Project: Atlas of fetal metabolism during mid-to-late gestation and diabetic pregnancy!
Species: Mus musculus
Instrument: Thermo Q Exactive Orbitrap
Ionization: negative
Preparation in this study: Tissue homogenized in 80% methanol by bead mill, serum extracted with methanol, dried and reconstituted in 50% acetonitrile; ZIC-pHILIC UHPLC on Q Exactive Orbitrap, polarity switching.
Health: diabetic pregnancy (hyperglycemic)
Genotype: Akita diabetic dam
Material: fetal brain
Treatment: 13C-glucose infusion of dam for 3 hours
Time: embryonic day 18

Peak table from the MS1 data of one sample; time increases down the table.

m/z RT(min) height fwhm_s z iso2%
416.9653 9.74 9.6e4 16 - -
766.0171 9.74 9.3e4 19 1 -
230.9959 9.74 8.4e4 26 - -
522.0606 9.74 7.2e4 16 - -
360.0088 9.74 6.7e4 19 - -
336.9992 9.74 5.8e4 16 - -
339.0353 9.74 5.3e4 36 - -
262.9624 9.74 5.2e4 26 - -
254.9906 9.74 4.5e4 16 - -
787.9875 9.74 4.3e4 16 - -
363.0189 9.74 3.6e4 19 - -
388.9648 9.74 2.8e4 29 - -
622.0787 9.74 2.6e4 13 - -
282.9617 9.74 2.3e4 29 - -
200.0026 9.74 2.2e4 66 - -
545.1013 9.79 1.5e5 16 1 -
500.0816 9.79 1.4e5 16 1 -
296.0075 9.79 6.4e4 58 - -
282.0285 9.79 5.4e4 19 - -
160.9608 9.79 5.2e4 23 - -
281.0036 9.79 5.1e4 29 - -
525.0711 9.79 4.6e4 13 - -
341.1084 9.79 4.5e4 26 - -
742.0675 9.79 4.0e4 19 - -
373.0993 9.79 3.7e4 16 - -
260.1246 9.79 3.2e4 16 - -
302.0641 9.79 2.8e4 19 - -
400.0406 9.79 2.5e4 16 - -
220.9824 9.79 2.2e4 19 - -
623.0797 9.79 1.9e4 16 - -
220.9698 9.79 1.6e4 16 - -
236.9476 9.79 1.5e4 19 - -
566.1220 9.84 1.8e5 13 1 23
115.0023 9.84 1.3e5 42 - -
569.1319 9.84 1.0e5 13 - -
258.9140 9.84 3.1e4 16 - -
407.0525 9.84 2.3e4 16 - -
492.0853 9.89 1.8e5 16 1 -
495.1094 9.89 1.6e5 19 1 -
443.0156 9.89 1.5e5 23 1 27
545.1487 9.89 9.6e4 16 - -
513.1207 9.89 8.3e4 16 - -
459.0648 9.89 6.6e4 16 - -
444.1015 9.89 6.3e4 16 - -
475.0858 9.89 5.5e4 16 - -
479.0365 9.89 4.9e4 19 - -
200.0554 9.89 4.9e4 16 - -
108.0365 9.89 4.8e4 13 - -
121.5182 9.89 4.8e4 16 - -
415.5196 9.89 4.8e4 16 - -
130.5331 9.89 4.7e4 16 - -
118.9972 9.89 4.5e4 42 - -
832.0509 9.89 4.5e4 16 - -
705.1497 9.89 4.5e4 13 - -
244.0455 9.89 4.4e4 13 - -
810.0779 9.89 4.3e4 13 - -
75.7708 9.89 4.2e4 19 - -
129.0419 9.89 4.2e4 16 - -
406.1820 9.89 3.6e4 13 - -
585.0945 9.89 3.5e4 16 - -
401.2737 9.89 3.2e4 16 - -
274.1404 9.89 3.0e4 16 - -
443.0968 9.89 2.5e4 16 - -
155.0445 9.89 2.5e4 19 - -
213.0774 9.89 1.9e4 219 - -
156.0290 9.89 1.9e4 19 - -
226.9531 9.89 1.3e4 46 - -
423.0415 9.95 1.2e5 19 - -
303.0648 9.95 1.1e5 19 - -
187.9945 9.95 1.0e5 29 - -
629.1566 9.95 6.6e4 13 - -
325.0524 9.95 6.3e4 16 - -
303.0973 9.95 5.9e4 23 - -
347.0467 9.95 5.4e4 19 - -
149.0078 9.95 5.3e4 19 - -
303.1379 9.95 5.3e4 23 - -
341.0295 9.95 5.2e4 19 - -
303.0231 9.95 5.2e4 23 - -
303.1061 9.95 4.0e4 16 - -
341.0386 9.95 3.1e4 16 - -
514.1699 9.95 2.7e4 16 - -
303.1554 9.95 2.6e4 23 - -
381.0602 9.95 2.4e4 20 - -
408.0891 9.95 2.4e4 16 - -
423.0287 9.95 2.1e4 16 - -
159.0652 9.95 1.7e4 421 - -
201.1348 10.00 8.2e4 23 - -
288.0832 10.00 7.7e4 23 - -
194.9049 10.00 4.1e4 23 - -
145.0129 10.00 1.8e4 43 - -
294.0282 10.00 1.6e4 16 - -
168.9800 10.06 1.4e5 20 - -
118.9502 10.06 6.7e4 181 - -
593.1575 10.06 6.1e4 13 - -
263.0415 10.06 3.7e4 32 - -
195.0069 10.06 3.5e4 13 - -
387.0443 10.06 3.3e4 16 - -
182.9278 10.06 2.5e4 46 - -
180.9510 10.06 2.0e4 62 - -
196.9279 10.06 1.7e4 20 - -
